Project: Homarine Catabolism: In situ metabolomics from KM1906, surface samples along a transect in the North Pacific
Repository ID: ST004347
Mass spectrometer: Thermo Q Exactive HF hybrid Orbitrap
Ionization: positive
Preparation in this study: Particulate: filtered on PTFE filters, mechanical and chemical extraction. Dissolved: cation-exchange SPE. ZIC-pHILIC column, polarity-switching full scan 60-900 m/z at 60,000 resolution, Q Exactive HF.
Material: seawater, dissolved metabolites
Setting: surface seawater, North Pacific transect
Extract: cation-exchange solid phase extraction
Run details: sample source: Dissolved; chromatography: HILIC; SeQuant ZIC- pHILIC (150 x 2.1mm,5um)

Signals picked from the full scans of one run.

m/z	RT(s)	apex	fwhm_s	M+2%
359.209	123	2.1e4	10	-
112.087	123	2.1e4	8	-
207.092	124	5.7e4	11	-
155.070	124	3.9e4	20	-
177.102	124	2.5e4	16	-
110.097	124	1.7e4	7	-
466.982	125	3.6e4	4	-
191.092	125	2.7e4	4	-
150.027	125	2.6e4	21	-
183.055	125	1.7e4	6	-
490.058	126	6.8e4	8	-
513.134	126	6.5e4	8	-
453.344	126	6.4e4	12	-
211.144	126	6.0e4	7	-
196.087	126	5.2e4	9	-
181.134	126	4.3e4	9	-
268.155	126	2.6e4	25	-
197.092	126	2.3e4	7	-
160.097	126	2.1e4	10	-
358.234	126	2.0e4	13	-
235.075	127	6.7e4	4	-
115.089	127	6.2e4	6	-
182.139	127	5.5e4	5	-
189.114	127	5.2e4	31	-
355.369	127	2.7e4	12	-
137.107	127	2.4e4	12	-
128.071	127	2.1e4	7	-
360.180	127	2.0e4	9	-
185.129	127	1.7e4	5	-
435.089	128	7.6e4	5	-
452.116	128	7.3e4	5	-
183.113	128	7.0e4	13	-
240.181	128	6.3e4	5	-
440.045	128	3.8e4	5	-
445.000	128	3.4e4	6	-
177.112	128	2.9e4	5	-
457.071	128	2.9e4	4	-
227.338	128	2.6e4	13	-
468.077	128	2.6e4	6	-
186.185	128	2.5e4	7	-
151.097	128	1.9e4	6	-
353.937	128	1.8e4	10	-
264.066	129	8.0e4	13	-
275.233	129	7.1e4	7	-
218.048	129	6.0e4	4	-
93.041	129	5.8e4	94	-
781.282	129	5.3e4	4	-
134.060	129	4.6e4	7	-
160.133	129	3.8e4	22	-
110.072	129	3.3e4	9	-
145.076	129	3.1e4	14	-
113.060	129	2.9e4	24	-
134.071	129	2.4e4	5	-
72.045	129	2.4e4	6	-
286.012	130	7.0e4	10	-
167.118	130	3.3e4	15	-
113.079	130	2.7e4	12	-
166.050	130	1.9e4	9	-
134.090	131	3.6e4	6	-
428.276	131	2.0e4	11	-
181.026	132	7.1e4	5	-
165.102	132	4.4e4	19	-
163.087	132	3.7e4	12	-
237.972	132	3.2e4	5	-
136.100	132	3.0e4	5	-
131.061	133	6.8e4	5	-
105.045	133	3.3e4	12	-
109.076	133	2.7e4	44	-
136.039	133	6.2e4	7	-
254.046	133	5.8e4	7	-
181.076	133	5.2e4	9	-
243.134	133	3.8e4	11	-
262.144	133	3.0e4	36	-
137.071	134	8.1e4	7	-
169.102	134	6.7e4	5	-
181.097	134	6.4e4	10	-
225.135	134	5.8e4	5	-
178.086	134	5.5e4	7	-
248.071	134	5.4e4	5	-
184.097	134	5.3e4	8	-
263.082	134	4.7e4	5	-
167.082	134	4.7e4	6	-
195.088	134	3.9e4	23	-
173.117	134	3.0e4	17	-
213.113	134	2.8e4	19	-
281.150	134	2.2e4	10	-
172.039	135	8.2e4	4	-
211.108	135	7.9e4	5	-
230.248	135	7.7e4	14	-
265.061	135	7.7e4	5	-
182.118	135	7.5e4	32	-
421.093	135	7.5e4	4	-
202.086	135	7.4e4	4	-
169.097	135	7.4e4	7	-
212.128	135	7.0e4	4	-
210.113	135	6.8e4	5	-
160.076	135	6.6e4	12	-
133.086	135	6.6e4	5	-
222.113	135	6.4e4	17	-
192.102	135	6.4e4	5	-
154.086	135	6.4e4	7	-
139.075	135	6.3e4	5	-
196.097	135	6.2e4	7	-
123.056	135	6.0e4	8	-
264.181	135	6.0e4	6	-
155.082	135	6.0e4	7	-
236.092	135	5.7e4	4	-
267.077	135	5.6e4	5	-
230.970	135	5.6e4	7	-
180.066	135	5.5e4	3	-
204.123	135	5.4e4	7	-
237.124	135	5.3e4	5	-
197.129	135	5.3e4	11	-
237.066	135	5.3e4	7	-
164.071	135	5.0e4	6	-
82.066	135	5.0e4	6	-
193.134	135	5.0e4	11	-
128.071	135	4.9e4	32	-
271.997	135	4.9e4	6	-
249.066	135	4.9e4	7	-
263.139	135	4.8e4	6	-
242.139	135	4.7e4	4	-
141.091	135	4.6e4	5	-
228.123	135	4.5e4	9	-
238.108	135	4.5e4	4	-
346.175	135	4.3e4	9	-
216.123	135	4.3e4	7	-
122.060	135	4.2e4	11	-
149.071	135	4.2e4	7	-
187.087	135	4.2e4	7	-
312.229	135	4.1e4	15	-
141.102	135	4.1e4	7	-
236.128	135	4.1e4	5	-
226.144	135	4.0e4	9	-
209.129	135	3.9e4	8	-
203.081	135	3.9e4	4	-
170.154	135	3.9e4	7	-
223.108	135	3.7e4	7	-
225.123	135	3.7e4	8	-
202.108	135	3.6e4	6	-
244.155	135	3.6e4	15	-
266.139	135	3.5e4	7	-
279.134	135	3.4e4	4	-
193.097	135	3.4e4	10	-
240.123	135	3.4e4	10	-
252.123	135	3.4e4	7	-
234.113	135	3.4e4	9	-
140.082	135	3.3e4	5	-
316.164	135	3.3e4	7	-
306.181	135	3.3e4	6	-
129.091	135	3.3e4	5	-
254.139	135	3.3e4	7	-
182.081	135	3.3e4	7	-
221.129	135	3.2e4	5	-
255.076	135	3.1e4	17	-
240.078	135	3.1e4	8	-
111.044	135	2.8e4	5	-
170.081	135	2.8e4	5	-
292.061	135	2.7e4	5	-
221.071	135	2.6e4	8	-
218.175	135	2.6e4	7	-
315.301	136	7.5e4	9	-
256.166	136	6.5e4	5	-
315.158	136	4.1e4	7	-
138.085	136	3.5e4	9	-
230.045	136	3.2e4	8	-
252.144	137	5.3e4	6	-
173.129	137	4.3e4	12	-
328.164	138	3.3e4	9	-
250.051	138	3.1e4	21	-
148.112	138	2.9e4	90	-
123.041	138	2.5e4	27	-
147.081	138	2.3e4	15	-
144.081	138	2.3e4	6	-
148.039	138	1.7e4	6	-
191.111	139	3.1e4	16	-
186.055	139	2.6e4	8	-
96.056	139	2.4e4	23	-
185.129	139	2.1e4	25	-
251.223	139	1.9e4	82	-
106.066	139	1.8e4	17	-
145.097	139	1.8e4	18	-
199.050	140	4.0e4	22	-
94.029	140	3.8e4	14	-
168.946	140	2.8e4	35	-
143.118	140	1.6e4	6	-
139.018	141	5.3e4	30	-
120.064	141	4.0e4	8	-
278.903	141	3.2e4	31	-
208.181	141	2.4e4	71	-
338.056	141	1.7e4	8	-
243.207	141	1.5e4	7	-
286.117	142	7.1e4	109	-
143.044	142	2.7e4	12	-
160.023	142	1.8e4	7	-
399.891	142	1.7e4	16	-
99.100	142	1.5e4	7	-
132.121	143	3.5e4	21	-
88.096	143	2.6e4	22	-
104.107	143	2.1e4	18	-
141.031	143	2.1e4	13	-
141.983	143	2.0e4	7	-
144.928	144	4.2e4	35	-
212.033	144	3.3e4	31	-
288.113	144	2.6e4	103	-
188.027	144	1.6e4	12	-
100.040	145	1.9e4	37	-
88.051	146	2.8e4	38	-
91.051	146	2.7e4	76	-
226.211	146	1.9e4	27	-
156.991	146	2.3e4	54	-
184.038	146	2.1e4	25	-
134.090	146	1.9e4	22	-
166.975	146	1.9e4	15	-
65.027	146	1.6e4	19	-
223.957	147	4.8e4	10	-
170.071	147	4.0e4	37	-
142.041	147	2.8e4	9	-
60.058	147	2.0e4	38	-
136.112	147	1.8e4	15	-
148.039	147	1.8e4	4	-
204.066	147	1.7e4	15	-
227.201	147	1.6e4	12	-
136.062	147	1.4e4	7	-
256.059	148	2.5e4	20	-
304.176	148	1.7e4	5	-
263.042	148	1.6e4	12	-
78.956	148	1.6e4	15	-
72.045	149	2.5e4	24	-
361.253	149	2.0e4	25	-
272.980	149	1.8e4	6	-
371.327	149	1.5e4	15	-
124.040	150	2.0e4	23	-
101.060	150	1.4e4	12	-
355.935	151	2.7e4	13	-
149.014	151	2.7e4	14	-
357.099	151	2.0e4	89	-
95.019	151	1.8e4	19	-
215.045	151	1.4e4	6	-
192.096	152	7.2e4	38	-
315.191	152	7.0e4	49	-
353.936	152	5.8e4	16	-
360.181	152	2.0e4	20	-
261.144	152	1.8e4	9	-
709.515	152	1.7e4	12	-
391.961	152	1.5e4	16	-
183.113	153	1.6e4	34	-
148.052	153	1.5e4	5	-
136.103	154	2.4e4	25	-
218.937	154	2.3e4	30	-
460.270	154	1.8e4	11	-
140.959	154	1.4e4	9	-
195.113	154	1.4e4	6	-
184.061	155	2.8e4	25	-
234.918	155	2.5e4	32	-
109.065	155	1.8e4	8	-
234.134	155	1.7e4	24	-
112.112	155	1.7e4	10	-
123.117	155	1.5e4	8	-
158.097	155	1.5e4	14	-
123.056	156	5.9e4	25	-
313.177	156	3.2e4	66	-
99.092	156	3.0e4	71	-
183.149	156	2.6e4	71	-
135.055	156	2.2e4	27	-
185.117	156	1.7e4	9	-
188.054	156	1.5e4	11	-
162.033	158	5.6e4	15	-
199.108	158	1.5e4	12	-
124.097	159	4.0e4	13	-
360.248	160	6.5e4	50	-
114.105	160	2.5e4	44	-
401.887	160	1.7e4	51	-
73.065	160	1.6e4	26	-
84.045	161	1.6e4	13	-
209.013	161	1.6e4	36	-
190.061	161	1.5e4	25	-
84.058	162	3.2e4	24	-
191.053	162	2.2e4	55	-
193.134	162	2.0e4	11	-
175.050	162	1.8e4	24	-
482.405	162	1.5e4	8	-
240.918	162	1.5e4	10	-
115.050	163	1.6e4	9	-
141.984	163	1.5e4	29	-
278.203	163	1.5e4	8	-
102.059	163	3.8e4	15	-
474.894	163	3.4e4	61	-
391.961	163	2.3e4	56	-
117.139	163	1.8e4	38	-
268.155	163	1.6e4	13	-
358.235	164	3.0e4	49	-
136.076	164	2.1e4	47	-
382.878	164	1.5e4	17	-
106.066	165	3.6e4	13	-
144.081	165	3.4e4	12	-
124.112	165	2.5e4	57	-
225.936	165	2.0e4	12	-
261.144	165	1.8e4	11	-
399.891	165	1.8e4	11	-
136.062	165	1.8e4	15	-
170.154	165	1.7e4	17	-
96.056	166	5.9e4	14	-
85.051	166	3.5e4	10	-
226.053	166	3.0e4	23	-
146.071	166	2.5e4	17	-
193.102	166	2.5e4	33	-
208.170	166	1.7e4	14	-
153.102	166	1.7e4	16	-
87.056	167	3.2e4	41	-
160.023	167	1.9e4	13	-
340.349	167	1.6e4	17	-
136.112	167	1.5e4	16	-
230.085	168	2.1e4	78	-
117.066	168	1.6e4	16	-
141.114	169	8.2e4	43	-
155.045	169	6.1e4	21	-
84.056	169	5.1e4	22	-
137.035	169	4.0e4	19	-
84.081	169	2.9e4	33	-
140.071	169	2.8e4	37	-
186.185	169	2.3e4	117	-
416.374	169	2.0e4	9	-
139.058	169	1.9e4	27	-
251.985	169	1.5e4	24	-
198.066	170	2.6e4	55	-
126.128	170	2.6e4	50	-
116.053	170	2.5e4	78	-
184.038	170	1.9e4	72	-
104.107	170	1.8e4	49	-
181.097	170	1.7e4	45	-
197.021	170	1.7e4	13	-
199.054	170	1.6e4	5	-
212.165	170	1.5e4	15	-
343.154	170	1.5e4	45	-
335.978	171	4.2e4	63	-
552.872	171	2.1e4	21	-
186.149	171	1.8e4	19	-
210.029	171	1.7e4	8	-
202.144	171	1.6e4	11	-
84.045	171	1.6e4	8	-
302.306	171	1.5e4	9	-
196.170	171	1.5e4	31	-
233.186	172	2.3e4	33	-
227.330	172	2.1e4	54	-
194.080	172	1.5e4	7	-
537.166	172	1.5e4	9	-
209.154	173	2.0e4	7	-
200.128	173	1.7e4	52	-
138.091	173	1.7e4	14	-
225.123	173	1.4e4	7	-
216.066	174	7.6e4	32	-
709.515	174	1.8e4	21	-
227.201	174	1.5e4	38	-
115.087	174	1.5e4	8	-
482.405	175	2.0e4	5	-
193.095	175	1.9e4	30	-
460.270	175	1.8e4	35	-
270.155	175	1.8e4	12	-
228.123	175	1.7e4	17	-
113.060	175	1.7e4	5	-
113.079	175	1.5e4	33	-
125.060	176	3.1e4	23	-
158.097	176	2.0e4	30	-
182.081	176	1.8e4	51	-
371.327	176	1.7e4	10	-
148.039	176	1.6e4	9	-
284.295	176	1.5e4	6	-
382.130	177	2.1e4	77	-
140.082	177	1.9e4	51	-
275.277	177	1.8e4	10	-
122.060	178	2.3e4	57	-
191.013	178	2.0e4	24	-
218.212	178	1.9e4	78	-
125.082	178	2.1e4	154	-
382.877	178	2.1e4	102	-
148.097	178	1.8e4	25	-
221.105	178	1.8e4	55	-
104.037	178	1.4e4	13	-
126.065	179	2.1e4	57	-
243.207	179	2.0e4	52	-
131.076	180	6.6e4	23	-
297.042	180	2.0e4	20	-
169.122	180	1.7e4	13	-
153.057	181	2.0e4	16	-
101.060	181	1.7e4	33	-
73.066	181	1.4e4	20	-
235.081	182	3.1e4	60	-
154.032	182	1.9e4	21	-
263.042	182	1.5e4	37	-
396.916	183	3.5e4	118	-
198.128	183	2.7e4	137	-
478.866	183	2.5e4	71	-
165.139	183	2.0e4	52	-
291.106	184	2.1e4	47	-
160.023	184	2.0e4	32	-
230.065	184	1.6e4	21	-
185.117	184	1.6e4	14	-
167.082	184	1.4e4	7	-
437.346	184	1.4e4	14	-
